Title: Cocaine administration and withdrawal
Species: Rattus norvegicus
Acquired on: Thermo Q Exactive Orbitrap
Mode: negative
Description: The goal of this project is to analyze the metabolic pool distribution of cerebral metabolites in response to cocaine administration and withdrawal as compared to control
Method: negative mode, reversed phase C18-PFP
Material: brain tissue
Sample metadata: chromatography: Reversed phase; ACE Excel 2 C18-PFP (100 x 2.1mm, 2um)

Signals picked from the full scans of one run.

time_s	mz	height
329	718.6	2.7e4
329	790.3	2.7e4
329	481.4	1.8e4
329	803.0	1.7e4
329	448.4	1.6e4
329	183.1	1.0e4
329	374.3	8.9e3
329	880.2	7.4e3
330	299.3	2.1e4
330	865.0	1.9e4
330	872.6	1.7e4
330	592.4	1.4e4
330	888.0	1.1e4
330	772.5	8.3e3
330	741.5	5.7e3
330	903.3	2.9e4
330	849.6	2.9e4
330	799.1	2.1e4
330	815.3	1.7e4
330	913.0	8.8e3
330	978.3	7.6e3
330	856.5	3.2e4
330	383.3	2.1e4
330	632.8	1.6e4
330	972.7	1.1e4
330	762.9	1.1e4
330	353.2	1.0e4
330	407.4	8.0e3
330	783.0	7.8e3
330	378.2	5.4e3
331	876.8	2.9e4
331	890.6	2.4e4
331	698.6	2.1e4
331	603.7	2.0e4
331	778.3	1.7e4
331	381.3	1.6e4
331	956.0	1.5e4
331	700.5	1.4e4
331	939.0	1.2e4
331	810.7	1.1e4
331	391.0	1.0e4
331	221.2	9.2e3
331	525.4	7.5e3
331	960.5	7.1e3
331	467.5	6.3e3
331	625.2	6.1e3
331	819.5	3.5e4
331	904.1	2.8e4
331	917.4	2.4e4
331	564.4	1.8e4
331	583.6	1.4e4
331	925.3	1.1e4
331	893.5	1.1e4
331	837.5	9.3e3
331	272.4	9.2e3
331	584.5	9.1e3
331	823.4	9.1e3
331	251.2	8.7e3
331	237.3	8.4e3
331	576.1	8.2e3
331	991.2	7.4e3
331	538.6	7.4e3
332	879.3	2.2e4
332	840.2	2.1e4
332	829.4	1.9e4
332	697.4	1.6e4
332	914.4	1.1e4
332	782.5	1.0e4
332	663.3	1.0e4
332	827.3	8.3e3
332	541.7	6.9e3
332	418.4	6.7e3
332	552.1	5.5e3
332	455.4	5.4e3
332	891.3	2.3e4
332	871.3	2.0e4
332	325.3	1.9e4
332	898.5	1.7e4
332	372.3	1.7e4
332	460.5	1.3e4
332	373.4	1.1e4
332	677.7	8.1e3
332	895.4	7.6e3
332	999.4	7.6e3
332	623.1	7.5e3
332	933.9	6.6e3
332	954.5	6.0e3
332	609.7	5.9e3
332	864.1	3.7e4
332	930.0	3.3e4
332	814.1	2.8e4
332	926.4	2.3e4
332	382.1	2.3e4
332	651.3	2.2e4
332	716.6	1.5e4
332	796.2	1.2e4
332	143.1	9.8e3
332	792.7	9.2e3
332	429.1	7.1e3
332	371.3	7.1e3
